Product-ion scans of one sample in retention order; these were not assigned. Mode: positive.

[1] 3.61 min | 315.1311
105.0363 290
106.0403 24
107.0515 794
108.0551 29
121.0676 36
133.0676 202
145.0697 70
147.0847 111
149.0634 999
150.0675 66
161.1014 35
187.1175 81
245.0778 57
263.0867 27

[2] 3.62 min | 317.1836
105.0360 322
105.0718 23
106.0390 32
107.0515 999
108.0546 95
121.0673 34
133.0678 276
145.0675 93
146.0763 18
147.0842 134
149.0632 875
150.0678 102
161.1013 43
187.1176 101

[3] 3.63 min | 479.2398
107.0512 999
108.0553 116
121.0675 59
133.0687 311
145.0678 61
147.0848 202
149.0636 56
161.1012 62
173.0641 59
187.1171 303
188.1218 59
265.1500 65
267.1647 64
281.1607 207

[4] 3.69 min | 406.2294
89.0607 102
105.0358 531
125.0998 108
137.0643 105
149.0618 300
163.0775 90
197.0186 94
233.0800 188
257.0520 142
267.0597 226
283.0356 115
285.0714 236
403.2327 108
406.2268 999

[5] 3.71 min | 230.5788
77.0407 41
95.0512 86
105.0369 999
106.0402 113
149.0641 628
150.0669 88
160.9959 155
163.0340 42
179.0069 300
181.0436 34
197.0183 545
198.0228 49
215.0293 792
216.0322 84

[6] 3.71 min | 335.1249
105.0363 679
145.0216 72
149.0641 162
160.9959 94
163.0329 183
179.0073 193
181.0441 129
197.0184 359
207.0606 139
215.0292 540
225.0711 87
230.0771 999
267.0621 332
285.0731 454

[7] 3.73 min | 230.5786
77.0404 49
95.0513 107
105.0366 999
106.0395 100
119.0036 38
145.0223 35
149.0643 573
150.0667 76
160.9957 142
163.0322 54
179.0076 353
197.0181 599
215.0294 807
216.0316 77

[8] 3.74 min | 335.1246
105.0363 654
145.0214 90
149.0639 181
160.9956 83
163.0323 152
179.0075 197
181.0442 113
197.0182 363
207.0603 130
215.0291 538
225.0719 87
230.0769 999
267.0622 335
285.0729 446

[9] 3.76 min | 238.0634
77.0409 161
95.0530 126
105.0356 999
106.0398 88
126.9876 45
132.9781 47
149.0636 237
150.9891 517
169.0005 243
194.9830 46
195.0156 77
212.9911 222
231.0043 71

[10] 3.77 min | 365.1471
105.0361 420
145.1026 134
149.0620 167
163.0307 161
179.0112 90
197.0203 177
215.0308 232
230.0752 272
267.0601 205
285.0701 166
349.2093 999
363.1858 273
363.2223 92
365.1489 531

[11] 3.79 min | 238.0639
95.0508 95
105.0363 999
106.0504 54
149.0639 141
149.9992 56
150.9881 586
151.9897 121
168.9994 249
181.0455 50
187.0100 54
197.0169 104
212.9929 123
215.0314 88
231.0010 85

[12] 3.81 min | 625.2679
181.0552 288
182.0586 35
199.0659 19
265.1515 51
393.9815 24
413.9874 18
415.9826 22
456.0020 27
476.0058 35
478.0020 44
540.0213 129
558.0325 46
622.0463 999
623.0493 234

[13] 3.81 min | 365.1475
105.0362 496
123.0846 146
149.0630 215
197.0187 257
215.0294 334
233.0834 141
233.1207 136
251.1322 757
267.0606 158
293.1489 259
309.1712 162
349.2077 891
363.1887 439
365.1474 999

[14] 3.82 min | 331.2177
105.0358 269
109.1006 29
125.0998 22
149.0644 999
150.0673 151
163.0340 25
179.0066 36
197.0179 33
215.0289 69
230.0751 79
267.0610 26
285.0717 43
329.2035 93
331.2174 616

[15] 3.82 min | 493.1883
215.0284 247
233.0860 270
245.0791 262
263.0878 716
267.0626 300
281.1459 241
281.1815 198
283.0910 231
283.1593 373
285.0729 560
301.1054 999
303.0394 212
303.0835 182
319.1176 248

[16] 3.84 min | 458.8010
89.0613 229
102.0706 170
105.0359 145
133.0901 487
134.0938 106
177.1167 208
233.0861 999
234.0899 120
247.0951 98
249.1538 183
251.1291 111
251.1702 134
263.0901 125
457.2450 212

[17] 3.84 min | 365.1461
99.0479 177
105.0359 229
160.9960 219
179.0078 326
197.0181 679
215.0297 875
251.1325 915
265.1489 196
285.0697 360
293.1403 216
309.1755 238
349.2070 888
363.1925 376
365.1487 999

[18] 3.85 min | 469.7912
89.0619 503
131.0885 293
133.0901 634
144.0824 253
177.1177 421
233.0803 285
251.0852 251
261.1149 468
263.0966 283
263.1325 258
285.0785 253
467.2709 999
468.2462 294
468.2751 363

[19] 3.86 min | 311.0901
92.0513 185
108.0469 375
127.0536 45
149.0637 49
154.0657 122
155.0731 93
156.0160 382
156.0813 999
157.0842 66
173.0634 73
218.0296 86
230.0867 44
245.1103 114
311.0895 189

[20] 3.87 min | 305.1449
97.0667 39
105.0341 135
150.9913 39
171.0425 42
179.0094 103
181.0456 57
197.0200 143
203.0743 50
209.0691 44
215.0291 180
216.0295 52
247.0984 42
303.1312 40
305.1451 999

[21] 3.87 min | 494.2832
89.0619 46
133.0899 78
144.0809 44
166.0953 35
177.1168 40
267.0636 46
283.1597 29
285.0749 56
301.1028 64
303.0397 32
491.2750 175
491.7787 109
492.2764 68
494.2845 999

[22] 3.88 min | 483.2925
89.0622 470
102.0694 192
124.0840 164
133.0898 999
144.0810 119
177.1166 417
215.0293 199
233.0852 120
277.1138 87
285.0716 142
365.1367 99
383.1484 128
481.2620 260
481.2886 415

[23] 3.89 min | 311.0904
92.0518 199
105.0357 62
108.0473 367
127.0544 55
149.0641 102
154.0660 136
155.0730 86
156.0165 371
156.0815 999
157.0842 51
173.0638 70
218.0306 78
245.1111 108
311.0901 189

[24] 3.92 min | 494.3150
80.0553 247
89.0620 746
102.0708 477
124.0838 302
133.0901 999
177.1176 437
215.0295 298
233.0874 230
267.0584 377
283.1599 308
285.0746 727
303.0389 263
491.2762 338
491.7814 267

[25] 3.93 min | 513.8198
89.0616 517
102.0694 202
124.0826 152
133.0899 999
144.0814 332
166.0952 174
177.1182 456
221.1472 133
233.0825 299
277.1124 140
303.1301 191
305.1455 817
307.1616 195
511.3036 146

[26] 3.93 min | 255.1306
105.0363 721
106.0382 37
109.0665 42
109.1060 31
121.0319 124
123.0843 54
141.0962 75
149.0634 999
150.0673 89
151.0776 52
155.1026 35
169.0930 69
179.0755 37
215.0292 49

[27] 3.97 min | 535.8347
89.0618 383
133.0890 999
144.0800 345
166.0959 206
177.1177 549
221.1485 305
233.0855 214
265.1125 181
277.1098 230
295.1582 153
325.1360 923
326.1357 166
337.1118 297
533.2931 225

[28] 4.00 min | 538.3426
80.0550 186
89.0619 908
102.0691 418
124.0849 300
133.0903 999
144.0811 180
146.1005 232
177.1170 497
261.1108 198
265.1162 162
325.1390 624
535.3045 583
535.8032 215
536.3094 288

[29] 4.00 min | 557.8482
89.0624 690
124.0851 165
133.0895 999
144.0827 353
149.0638 189
166.0955 298
177.1182 630
188.1052 131
221.1438 220
233.0848 160
259.0942 251
277.1057 354
349.1693 158
349.2105 136

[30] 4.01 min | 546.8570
87.0453 20
89.0622 75
102.0708 28
124.0866 25
133.0901 155
144.0813 26
155.1044 20
177.1167 42
233.0876 159
335.1914 41
337.1151 999
338.1187 190
339.1204 25
545.3035 57

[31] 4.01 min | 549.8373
89.0624 86
124.0866 16
133.0897 118
144.0810 29
177.1179 60
233.0864 160
323.1934 17
325.1340 16
337.1155 999
337.1722 18
338.1187 226
339.1220 38
365.1449 33
471.1967 16

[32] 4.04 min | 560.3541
89.0621 564
102.0695 368
124.0825 283
133.0899 999
155.1043 160
177.1188 309
233.0853 210
249.1542 168
337.1151 664
347.1917 144
349.1738 164
349.2096 159
557.3173 209
557.8182 297

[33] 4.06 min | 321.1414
105.0374 114
123.0812 49
141.0955 66
145.1109 47
163.0722 47
208.1235 50
215.0321 48
259.1039 59
305.1813 49
319.1579 122
321.1408 999

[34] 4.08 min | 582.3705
87.0465 150
89.0627 532
102.0713 250
124.0832 266
133.0903 999
146.0979 175
155.1065 183
177.1174 289
265.1468 151
267.1646 484
337.1179 322
579.3281 349
579.8281 155
580.3411 145

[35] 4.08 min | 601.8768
87.0465 110
89.0622 506
102.0690 189
117.0951 105
124.0848 211
133.0903 999
144.0813 361
155.1003 131
166.0957 326
177.1181 602
188.1073 121
210.1256 126
221.1456 206
407.0706 171

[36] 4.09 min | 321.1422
95.0879 152
123.0461 98
123.0841 157
147.0881 123
177.0919 99
215.0311 135
233.0863 139
259.1046 99
291.1642 116
305.1819 270
319.1572 108
321.1410 999

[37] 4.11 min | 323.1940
105.0363 33
105.0729 25
107.0883 21
111.0480 21
135.0849 21
149.0591 25
163.1191 25
165.0973 41
249.1565 65
291.1602 21
305.1842 72
321.1416 103
321.1762 83
323.1930 999

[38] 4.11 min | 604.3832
80.0563 168
87.0460 119
89.0623 348
102.0711 246
124.0859 306
133.0910 999
146.0982 257
155.1071 121
166.0948 162
177.1179 370
337.1158 255
365.1484 185
391.1849 130
601.3444 243

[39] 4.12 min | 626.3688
89.0620 52
102.0704 35
124.0850 32
133.0899 159
144.0816 53
166.0970 40
177.1162 54
541.0276 95
559.0375 34
622.0508 40
623.0519 999
623.3575 49
624.0562 283
626.3681 524

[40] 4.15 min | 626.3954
89.0616 44
124.0847 35
133.0920 85
151.0450 29
177.1170 34
478.0013 33
479.0096 39
540.0187 34
541.0269 94
559.0374 35
622.0477 40
623.0521 999
623.3548 34
624.0543 257

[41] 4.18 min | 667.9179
89.0613 340
124.0855 192
133.0893 999
144.0826 317
155.1083 172
166.0982 202
175.1015 171
177.1185 580
188.1113 167
221.1528 160
337.1176 274
351.1920 313
351.2249 245
622.0463 233

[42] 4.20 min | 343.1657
93.0740 58
105.0368 858
106.0387 86
107.0863 68
119.0889 72
133.1041 98
137.1015 63
145.0680 85
155.1114 63
163.0802 999
163.1174 80
164.0834 107
181.0575 108
221.1230 96

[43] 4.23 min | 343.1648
105.0367 753
109.0674 70
123.0846 104
135.0846 88
137.0990 69
145.0691 183
149.0644 58
149.1024 48
155.1105 72
163.0806 999
163.1181 59
164.0833 156
193.1308 62
211.1791 54

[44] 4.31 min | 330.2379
105.0356 219
121.1047 25
125.0620 72
127.1152 50
149.0643 999
149.0992 26
150.0676 51
163.1151 50
181.1258 34
191.1118 56
209.1234 224
210.1290 29
277.1828 24
295.1973 34

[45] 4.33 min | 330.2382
105.0357 185
125.0635 138
127.1152 64
149.0639 999
150.0672 45
155.1112 33
163.1177 40
173.1007 28
181.1289 51
191.1124 92
209.1228 348
210.1270 47
277.1873 36
295.2003 35

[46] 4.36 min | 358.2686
105.0363 523
125.0620 61
127.1165 90
133.1035 60
135.0423 56
149.0665 65
151.0723 57
157.1071 58
161.0987 68
163.0799 999
163.1173 61
165.0964 80
209.1217 78
209.1636 60

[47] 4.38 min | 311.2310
105.0358 488
119.0884 89
121.1056 59
123.0805 81
125.0637 121
125.1007 144
127.1154 85
135.0843 70
145.1042 59
149.0640 999
149.0988 122
151.1148 62
155.1097 59
309.2129 85

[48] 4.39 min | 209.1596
77.0397 75
95.0515 127
105.0364 999
105.0728 25
106.0419 37
107.0875 16
131.0886 18
149.0638 605
150.0665 24

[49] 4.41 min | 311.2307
97.0673 76
105.0363 563
107.0877 109
123.0843 112
125.0627 135
125.1014 104
145.1008 75
149.0631 999
149.1007 76
179.0045 73
197.0175 97
209.1281 90
215.0291 82
309.1777 117

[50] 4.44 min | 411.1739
105.0364 297
107.0880 236
125.1033 215
131.0889 300
149.1018 586
231.1087 272
257.0603 211
291.1286 460
296.1077 193
351.1482 761
373.2260 215
409.2327 232
409.2634 327
411.1723 999

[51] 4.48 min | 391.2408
97.1015 177
125.0934 175
131.0896 209
139.0797 172
149.0578 266
149.1004 999
157.0907 355
171.1029 179
175.1021 251
213.1148 172
217.1481 299
227.1372 281
373.2387 203
389.2029 886

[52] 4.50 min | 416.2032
99.0434 72
105.0348 221
149.0630 999
150.0674 131
153.0950 96
193.0933 98
197.0137 88
215.0303 111
258.1071 114
261.1117 93
295.0899 78
296.1089 461
313.1045 127
399.1218 74

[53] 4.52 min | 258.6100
95.0513 45
105.0359 999
106.0395 94
160.9956 83
163.0799 395
164.0837 50
179.0063 210
197.0174 354
198.0215 31
211.0324 39
215.0286 506
216.0317 46
229.0453 30
233.0388 36

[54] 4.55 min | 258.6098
95.0512 40
105.0360 999
106.0390 100
133.0205 32
160.9949 102
163.0794 390
164.0825 73
179.0063 212
180.0100 32
197.0176 399
198.0208 31
211.0360 29
215.0286 513
216.0310 57

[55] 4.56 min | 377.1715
105.0363 216
160.9963 48
163.0806 43
179.0063 140
191.0635 67
197.0168 241
209.0741 75
215.0286 378
249.1064 33
258.1080 999
259.1107 49
295.0935 162
313.1042 257
314.1072 41

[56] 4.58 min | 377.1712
105.0358 220
160.9947 72
179.0063 184
191.0647 85
197.0175 295
197.0886 127
206.0935 72
209.0747 123
215.0282 481
255.0610 50
258.1081 999
277.0828 58
295.0929 243
313.1032 241

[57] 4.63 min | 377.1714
105.0358 192
160.9951 100
179.0065 218
191.0644 107
197.0171 369
197.0883 217
206.0925 107
209.0735 112
215.0285 568
258.1083 999
277.0818 91
295.0930 450
296.0957 68
313.1044 257

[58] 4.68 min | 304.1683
105.0348 376
160.9935 173
179.0067 350
191.0646 156
197.0164 479
209.0749 118
213.0838 113
215.0284 999
229.0792 212
231.0980 177
247.0891 393
269.1121 403
271.1228 112
287.1226 389

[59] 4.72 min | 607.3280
247.0903 114
261.1176 252
262.1199 114
269.1079 76
351.1914 120
365.1445 248
366.1468 330
367.1447 118
367.2168 172
369.2035 836
370.2021 175
387.2145 999
388.2184 180
607.3274 141

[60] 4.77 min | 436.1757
133.1045 75
157.1032 50
175.1149 310
176.1181 49
235.1377 611
236.1420 151
243.0891 59
317.1416 200
347.1157 63
377.1648 454
378.1666 134
433.2259 59
433.2581 67
436.1746 999

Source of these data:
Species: Homo sapiens
Mass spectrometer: maXis
Study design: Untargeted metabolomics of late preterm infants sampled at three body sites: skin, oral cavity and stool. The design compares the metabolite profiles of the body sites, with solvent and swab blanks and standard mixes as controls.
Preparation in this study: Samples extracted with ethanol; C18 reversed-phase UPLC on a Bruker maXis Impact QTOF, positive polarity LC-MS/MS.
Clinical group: healthy late preterm infant
Material: skin swab
Method: C18 RP-UPLC maXis Impact positive mode
Accession: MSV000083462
